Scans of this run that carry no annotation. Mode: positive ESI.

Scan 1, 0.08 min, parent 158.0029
m/z (Th) | 78.9972 | 97.0076 | 106.9920 | 125.0025
Rel. Int. | 9 | 38 | 48 | 100

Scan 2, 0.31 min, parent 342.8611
m/z (Th) | 90.9767 | 122.9246 | 140.0683 | 144.1022 | 162.0507 | 162.9979 | 165.0139 | 166.0840 | 176.0655 | 177.0248
Rel. Int. | 16 | 100 | 57 | 11 | 18 | 15 | 10 | 87 | 12 | 11

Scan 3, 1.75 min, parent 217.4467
m/z (Th) | 56.9653 | 84.9598 | 102.9702 | 144.0809 | 182.9359 | 189.0434 | 191.9415 | 194.9435 | 200.1281 | 200.9467
Rel. Int. | 19 | 91 | 20 | 100 | 20 | 17 | 65 | 49 | 62 | 39

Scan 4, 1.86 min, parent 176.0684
m/z (Th) | 56.9653 | 84.9598 | 97.0076 | 106.9920 | 125.0026 | 131.0015 | 149.0123 | 158.0029 | 160.0570 | 163.9627
Rel. Int. | 16 | 24 | 26 | 40 | 100 | 12 | 42 | 24 | 15 | 24

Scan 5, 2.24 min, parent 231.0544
m/z (Th) | 84.9598 | 102.9703 | 120.9809 | 158.0966 | 218.0465
Rel. Int. | 100 | 26 | 13 | 8 | 7

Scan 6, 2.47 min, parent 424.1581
m/z (Th) | 163.0280 | 189.0432 | 207.0555 | 233.0697 | 251.0800 | 277.0955 | 321.1219 | 322.1253 | 365.1527 | 424.1605
Rel. Int. | 17 | 12 | 23 | 34 | 16 | 19 | 30 | 9 | 8 | 100

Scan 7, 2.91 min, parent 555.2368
m/z (Th) | 163.0284 | 207.0534 | 233.0704 | 251.0797 | 277.0949 | 438.2367 | 496.2444 | 497.2455 | 523.2725 | 555.2373
Rel. Int. | 11 | 15 | 23 | 10 | 12 | 8 | 37 | 15 | 18 | 100

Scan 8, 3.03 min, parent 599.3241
m/z (Th) | 135.0233 | 193.0640 | 207.0443 | 233.0602 | 277.0884 | 321.1142 | 482.2685 | 540.2717 | 541.2740 | 599.3289
Rel. Int. | 1 | 2 | 4 | 2 | 2 | 1 | 2 | 6 | 3 | 100

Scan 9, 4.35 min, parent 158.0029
m/z (Th) | 78.9972 | 97.0076 | 106.9919 | 125.0025
Rel. Int. | 9 | 40 | 46 | 100

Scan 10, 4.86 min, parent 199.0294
m/z (Th) | 97.0076 | 98.9754 | 106.9920 | 116.9859 | 125.0026 | 134.9964 | 158.0029 | 174.9849 | 176.0134 | 176.9804
Rel. Int. | 16 | 10 | 46 | 13 | 100 | 13 | 50 | 30 | 29 | 7

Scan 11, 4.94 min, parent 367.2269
m/z (Th) | 121.0648 | 135.0804 | 147.0804 | 171.0804 | 173.0961 | 187.1481 | 307.1507 | 321.2212 | 349.2161 | 367.2243
Rel. Int. | 100 | 62 | 65 | 33 | 67 | 40 | 42 | 37 | 26 | 71

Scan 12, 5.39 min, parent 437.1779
m/z (Th) | 373.1356 | 391.1465 | 392.1495 | 409.1572 | 414.1632 | 432.1740
Rel. Int. | 17 | 100 | 9 | 11 | 15 | 6

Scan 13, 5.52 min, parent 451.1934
m/z (Th) | 387.1513 | 405.1619 | 406.1655 | 410.1669 | 423.1730 | 428.1790 | 446.1899
Rel. Int. | 30 | 100 | 8 | 5 | 13 | 15 | 6

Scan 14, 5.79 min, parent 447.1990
m/z (Th) | 365.1435 | 383.1559 | 392.1620 | 401.1672 | 401.6688 | 402.1724 | 419.1776 | 420.1808 | 437.1882 | 442.1934
Rel. Int. | 7 | 8 | 7 | 68 | 6 | 4 | 100 | 8 | 10 | 4

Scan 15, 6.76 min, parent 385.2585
m/z (Th) | 67.0546 | 81.0701 | 93.0700 | 95.0856 | 107.0856 | 109.1013 | 121.1012 | 135.1169 | 149.1326 | 205.1953
Rel. Int. | 56 | 80 | 71 | 100 | 66 | 67 | 81 | 88 | 87 | 79

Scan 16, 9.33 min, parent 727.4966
m/z (Th) | 59.0497 | 71.0856 | 81.0700 | 227.2005 | 319.1366 | 443.2974 | 473.2728 | 501.3032 | 502.3062 | 727.4980
Rel. Int. | 4 | 4 | 4 | 5 | 43 | 5 | 14 | 86 | 13 | 100

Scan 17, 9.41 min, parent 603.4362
m/z (Th) | 77.9690 | 103.9843 | 116.9923 | 131.0080 | 174.0619 | 267.1327 | 311.2929 | 324.2025 | 325.2083 | 603.4344
Rel. Int. | 23 | 25 | 23 | 19 | 6 | 90 | 6 | 100 | 8 | 78

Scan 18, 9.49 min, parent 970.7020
m/z (Th) | 87.0441 | 199.1329 | 199.1691 | 215.1281 | 227.2007 | 255.2317 | 283.2628
Rel. Int. | 7 | 16 | 12 | 10 | 100 | 46 | 11

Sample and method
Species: Homo sapiens
Mass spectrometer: Q Exactive
Study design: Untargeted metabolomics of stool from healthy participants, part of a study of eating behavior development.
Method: C18 RP-UHPLC, Q Exactive, positive mode
Material: stool
Clinical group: healthy
Extract: ethanol-water (9:1)
Title: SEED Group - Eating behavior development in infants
